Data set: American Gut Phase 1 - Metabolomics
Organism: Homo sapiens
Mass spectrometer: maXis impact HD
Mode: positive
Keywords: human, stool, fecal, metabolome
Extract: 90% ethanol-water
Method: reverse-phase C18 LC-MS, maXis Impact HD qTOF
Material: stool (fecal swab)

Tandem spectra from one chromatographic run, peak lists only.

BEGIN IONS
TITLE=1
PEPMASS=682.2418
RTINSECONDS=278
682.242 100
678.721 6
671.827 7
670.719 5
651.208 12
650.204 11
648.183 6
645.253 6
635.387 6
626.235 5
607.782 6
605.241 6
545.122 6
529.132 14
528.137 30
527.140 28
526.137 61
526.094 8
525.128 11
485.172 5
470.129 5
469.119 11
468.136 6
467.129 25
422.275 6
391.708 6
386.684 5
363.147 5
339.119 5
284.059 8
265.097 6
207.108 5
205.103 6
180.101 6
176.043 5
81.070 6
END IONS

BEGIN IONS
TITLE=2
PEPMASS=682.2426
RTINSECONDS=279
682.243 100
679.671 9
679.428 10
679.357 16
651.222 14
650.383 11
650.209 12
635.197 10
629.340 8
573.735 9
543.204 17
542.136 9
528.138 44
527.138 39
526.140 93
525.126 15
521.384 8
469.132 16
468.132 9
467.125 43
457.224 10
382.142 9
344.185 14
343.122 11
342.195 11
339.186 9
337.094 8
334.101 10
332.686 11
284.104 11
255.157 10
233.159 8
194.121 12
148.063 10
111.082 8
105.070 14
END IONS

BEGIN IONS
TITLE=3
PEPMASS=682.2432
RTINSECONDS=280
682.245 100
680.580 12
680.457 10
680.345 13
679.817 15
673.351 10
650.215 20
647.565 10
575.160 14
547.128 15
546.127 13
544.135 13
542.131 11
541.757 13
529.143 11
528.141 49
527.148 27
526.141 84
525.130 28
469.132 13
468.131 12
467.123 28
454.702 15
454.092 10
432.091 10
410.122 12
353.239 13
333.129 13
315.144 10
297.044 11
265.071 10
261.161 12
188.102 10
180.103 13
173.061 13
125.095 16
END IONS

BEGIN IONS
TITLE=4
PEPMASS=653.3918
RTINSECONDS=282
651.708 15
651.393 8
651.234 12
650.303 14
649.807 11
635.143 9
595.347 14
579.395 8
574.367 8
556.128 9
553.163 9
510.251 8
501.198 9
486.292 12
471.168 8
442.092 7
431.182 8
389.129 9
362.212 17
361.783 9
361.209 74
345.179 8
301.152 19
293.187 9
265.116 7
239.166 9
237.132 14
236.129 100
194.999 8
190.086 8
176.108 7
164.103 7
155.072 7
148.059 9
117.096 13
95.085 7
END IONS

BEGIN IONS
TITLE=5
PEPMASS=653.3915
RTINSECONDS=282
653.394 8
636.252 7
635.390 7
620.205 6
604.233 5
595.332 8
593.234 6
588.263 5
539.241 6
467.216 5
444.194 7
389.215 5
379.154 6
363.212 5
362.217 23
361.214 43
356.250 5
355.217 6
307.181 6
301.192 5
301.165 5
294.183 7
253.099 5
252.129 5
239.167 6
237.135 8
236.128 100
232.133 6
210.116 11
183.138 5
178.116 5
176.108 16
134.095 10
133.084 8
126.090 6
87.044 8
END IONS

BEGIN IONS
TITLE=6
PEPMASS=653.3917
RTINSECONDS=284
653.397 11
651.315 6
650.404 10
613.315 6
595.328 5
574.907 5
556.368 6
519.330 5
514.169 5
509.775 7
475.762 6
474.215 8
470.273 6
426.205 6
425.175 6
373.134 5
362.213 35
361.210 88
352.190 7
328.184 6
317.180 6
301.156 6
293.188 9
272.149 5
247.099 6
239.173 9
237.131 22
236.127 100
236.050 5
194.113 5
183.139 5
176.105 13
168.107 7
134.102 7
126.090 8
93.070 6
END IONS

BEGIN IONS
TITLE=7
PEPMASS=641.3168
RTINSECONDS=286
641.316 59
639.388 14
639.304 19
638.286 13
626.083 8
622.321 13
591.922 11
543.333 12
542.193 12
524.723 9
517.243 23
516.234 100
514.257 9
479.148 9
431.172 26
429.164 33
413.177 17
371.156 12
329.149 20
325.160 9
315.069 10
303.137 16
301.152 60
284.152 13
283.150 10
270.198 10
268.034 8
257.119 12
255.148 8
244.088 9
243.144 12
228.940 12
215.077 9
207.114 9
196.064 9
109.101 10
END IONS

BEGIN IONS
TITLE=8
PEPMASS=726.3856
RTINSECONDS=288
726.386 100
724.383 18
724.214 8
723.269 8
721.002 8
709.380 9
669.296 9
601.305 28
600.292 11
599.292 31
583.649 9
583.281 18
571.167 7
565.280 8
564.818 9
559.013 7
542.286 17
541.281 26
539.915 9
476.310 17
464.220 9
447.257 9
437.108 10
417.203 15
416.195 32
401.225 9
377.212 10
366.990 11
343.172 11
321.797 9
291.119 10
277.214 8
267.181 8
212.137 12
201.080 9
132.014 10
END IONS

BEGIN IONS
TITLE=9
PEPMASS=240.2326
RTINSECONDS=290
240.235 100
224.211 8
222.113 8
199.226 8
187.930 10
187.030 8
183.177 5
173.991 7
169.062 6
133.085 9
119.088 9
117.866 5
117.066 9
106.895 8
89.058 14
END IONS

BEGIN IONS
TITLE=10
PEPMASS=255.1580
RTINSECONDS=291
255.155 100
249.117 7
240.153 5
215.092 6
199.100 9
195.144 10
146.104 9
134.112 7
81.067 6
END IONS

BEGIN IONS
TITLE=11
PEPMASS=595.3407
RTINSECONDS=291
595.347 49
593.394 11
593.326 33
592.359 15
581.325 8
577.326 13
558.252 8
539.249 8
477.242 9
471.269 11
470.271 26
467.240 16
439.136 12
407.149 9
401.667 8
395.117 13
382.090 8
363.182 9
346.188 11
345.176 46
324.148 12
307.143 12
305.184 37
304.178 13
303.170 97
294.134 10
257.103 10
222.968 8
209.138 8
191.097 8
182.110 9
181.103 25
180.102 100
173.096 9
123.113 8
89.061 7
END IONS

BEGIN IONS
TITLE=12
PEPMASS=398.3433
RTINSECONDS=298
398.343 100
396.303 3
388.237 2
382.310 2
381.303 1
380.225 2
373.093 2
367.006 2
357.176 2
327.121 1
309.212 2
305.041 2
296.139 2
288.933 1
272.129 1
243.174 2
241.122 1
233.132 2
230.207 2
219.028 1
215.998 2
204.098 2
201.099 2
190.050 1
159.075 2
156.059 2
151.155 2
145.097 1
135.117 3
135.082 2
133.089 2
125.993 1
121.098 1
121.051 1
107.085 2
79.054 1
END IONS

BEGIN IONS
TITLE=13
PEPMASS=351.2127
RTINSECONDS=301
351.214 100
349.184 7
333.258 6
331.298 4
327.245 7
303.057 4
289.017 4
269.105 10
255.093 5
252.097 5
251.132 5
250.038 4
239.122 8
237.148 6
227.193 4
225.104 5
224.118 8
220.119 5
215.096 6
209.101 6
207.050 6
203.039 6
191.046 4
187.088 6
185.988 6
179.107 5
171.140 36
147.116 7
102.059 7
END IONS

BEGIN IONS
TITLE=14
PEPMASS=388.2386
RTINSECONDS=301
388.242 100
373.274 74
355.262 100
337.250 25
327.267 38
309.258 30
297.224 6
259.173 9
255.169 8
241.158 5
233.153 6
229.158 9
227.179 7
221.150 5
215.181 26
213.161 8
211.148 5
207.140 5
201.164 16
199.147 12
195.117 5
189.165 5
187.147 8
173.134 9
161.132 19
159.118 9
157.104 5
149.133 8
147.116 16
145.104 9
133.103 20
131.086 8
119.085 5
115.055 6
107.084 5
81.071 8
END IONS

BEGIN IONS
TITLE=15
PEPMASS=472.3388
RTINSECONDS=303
470.333 9
454.306 3
453.307 15
172.142 13
171.138 100
89.060 2
END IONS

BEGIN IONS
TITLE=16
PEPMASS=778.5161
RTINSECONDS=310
778.511 61
775.452 5
762.500 4
761.511 5
761.420 3
760.376 3
760.019 3
721.270 3
655.289 3
650.225 3
587.736 3
533.243 5
467.256 3
463.232 3
447.239 3
391.286 7
389.269 6
363.187 3
360.166 3
353.223 4
325.243 6
309.255 3
309.218 3
217.119 3
195.099 3
191.081 3
177.111 4
172.140 24
171.139 100
171.074 3
166.088 3
145.104 6
133.084 20
127.116 3
89.060 17
87.043 4
END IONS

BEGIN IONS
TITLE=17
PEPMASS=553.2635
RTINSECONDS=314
553.259 100
551.348 10
551.244 8
540.738 7
495.256 6
495.220 8
494.260 8
493.237 29
474.246 10
471.376 5
449.299 6
445.232 6
436.194 5
435.201 5
413.246 5
412.199 17
373.193 8
353.223 5
313.177 10
258.096 5
251.084 5
233.151 16
231.169 16
223.151 5
215.186 5
201.123 5
199.163 5
188.068 6
173.133 43
172.158 5
161.089 8
145.099 9
137.098 8
137.057 5
131.087 12
121.112 7
END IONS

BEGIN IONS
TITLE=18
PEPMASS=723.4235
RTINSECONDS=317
723.420 4
721.452 6
720.493 3
715.308 2
709.109 2
687.412 2
671.241 2
663.379 2
662.943 3
613.260 3
476.576 3
451.225 2
439.199 2
437.198 8
437.145 2
430.038 2
427.158 3
415.216 3
413.267 4
412.253 29
411.252 100
409.318 2
404.132 2
387.094 2
337.235 12
336.208 2
335.220 4
306.119 2
295.193 2
285.178 2
191.142 4
185.092 2
182.814 3
162.050 3
133.081 2
99.991 2
END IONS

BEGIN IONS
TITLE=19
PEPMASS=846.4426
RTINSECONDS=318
843.357 6
829.455 8
725.366 7
715.028 8
657.250 6
597.198 7
553.276 6
537.316 9
533.172 8
509.234 8
500.354 6
480.241 7
467.311 6
437.196 24
433.245 11
432.230 29
427.213 7
416.217 40
415.208 100
414.120 6
399.251 8
387.163 8
376.159 7
357.140 12
306.944 8
300.167 6
299.138 6
281.140 12
269.104 6
252.155 6
233.057 6
215.129 10
197.135 6
135.081 19
120.087 9
119.085 54
END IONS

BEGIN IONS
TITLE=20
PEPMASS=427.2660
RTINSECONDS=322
427.269 12
409.251 3
408.249 12
366.212 4
365.211 7
286.244 19
285.242 100
254.248 10
229.213 2
216.065 3
211.206 2
155.011 2
END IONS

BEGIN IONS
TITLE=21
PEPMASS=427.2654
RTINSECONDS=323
427.264 12
425.243 4
409.249 4
408.247 9
407.309 3
366.214 3
365.212 6
286.248 15
285.242 100
255.260 2
254.246 10
216.063 5
211.203 5
161.135 2
146.963 2
142.029 3
END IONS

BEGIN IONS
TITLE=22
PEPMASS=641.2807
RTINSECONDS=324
641.280 100
639.302 75
639.043 6
582.265 13
581.269 18
580.293 14
579.281 11
521.236 22
520.258 6
519.254 17
459.236 10
458.011 7
431.250 8
357.146 11
355.229 9
341.124 6
327.207 6
325.163 6
319.244 6
312.842 7
303.262 7
291.005 9
269.283 7
259.169 11
257.192 6
257.126 9
241.092 6
239.186 7
219.165 6
199.151 27
184.120 9
183.120 11
166.091 5
133.105 9
129.058 7
93.071 7
END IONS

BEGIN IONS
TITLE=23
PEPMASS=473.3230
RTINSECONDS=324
473.326 9
455.377 7
455.314 23
446.117 6
439.359 6
435.252 8
428.180 27
423.172 11
406.156 8
405.161 40
388.158 7
387.146 9
352.133 6
351.133 9
300.260 39
299.261 100
277.138 6
237.002 6
233.174 6
227.043 8
219.139 22
215.183 6
203.184 7
193.123 6
191.178 10
189.164 13
187.148 7
178.166 9
177.164 35
159.115 8
155.014 9
121.103 7
119.085 7
109.103 6
105.067 13
81.069 7
END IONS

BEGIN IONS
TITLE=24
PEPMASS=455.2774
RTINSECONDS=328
455.277 55
453.301 12
437.338 5
433.168 5
416.265 4
381.246 18
379.214 5
341.229 6
312.254 15
311.261 12
302.217 5
300.286 5
300.254 5
299.263 11
291.231 5
250.154 6
249.101 5
231.051 6
230.058 7
229.047 70
228.965 5
207.192 5
203.182 6
173.022 60
165.053 6
155.011 100
135.117 13
128.150 4
123.118 6
121.096 9
105.122 4
98.983 15
97.103 4
87.045 6
85.101 12
83.087 6
END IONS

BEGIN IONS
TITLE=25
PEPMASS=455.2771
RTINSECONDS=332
455.274 37
453.336 5
453.284 13
453.252 5
452.282 20
394.230 5
383.257 5
382.240 5
381.246 21
372.178 5
354.224 5
333.276 5
313.264 12
312.262 20
311.259 64
299.253 6
295.167 5
284.261 5
281.275 9
271.216 6
230.062 5
229.049 42
207.206 6
200.855 6
187.063 5
173.019 27
171.137 13
158.155 5
155.011 100
125.132 5
115.137 6
98.984 35
97.100 5
83.084 9
81.071 8
75.047 6
END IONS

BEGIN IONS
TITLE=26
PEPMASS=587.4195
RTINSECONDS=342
587.418 13
570.393 4
569.391 17
200.173 13
199.169 100
177.112 3
133.086 5
89.060 5
END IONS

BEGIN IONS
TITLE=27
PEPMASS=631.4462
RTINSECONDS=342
631.446 17
614.418 5
613.416 13
200.173 13
199.169 100
133.087 6
89.060 5
END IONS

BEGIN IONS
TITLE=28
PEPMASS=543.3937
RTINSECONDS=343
543.394 8
526.366 7
525.362 19
331.249 2
200.173 10
199.169 100
133.086 5
89.060 4
END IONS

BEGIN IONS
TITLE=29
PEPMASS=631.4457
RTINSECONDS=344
631.446 19
614.418 7
613.414 15
200.173 14
199.170 100
177.113 3
133.087 8
89.060 7
END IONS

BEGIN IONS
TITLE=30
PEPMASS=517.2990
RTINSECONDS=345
517.302 100
515.356 6
515.275 2
514.475 2
502.906 2
500.368 3
496.667 3
483.312 3
465.333 2
459.296 4
443.269 2
425.298 3
385.187 3
367.184 3
363.169 4
342.299 2
336.205 3
279.238 3
277.197 2
275.202 5
275.124 2
263.204 3
247.074 2
227.204 3
203.101 2
201.180 2
200.170 3
199.165 5
195.142 3
191.090 4
184.072 12
165.052 2
161.093 2
137.133 2
97.102 3
86.095 2
END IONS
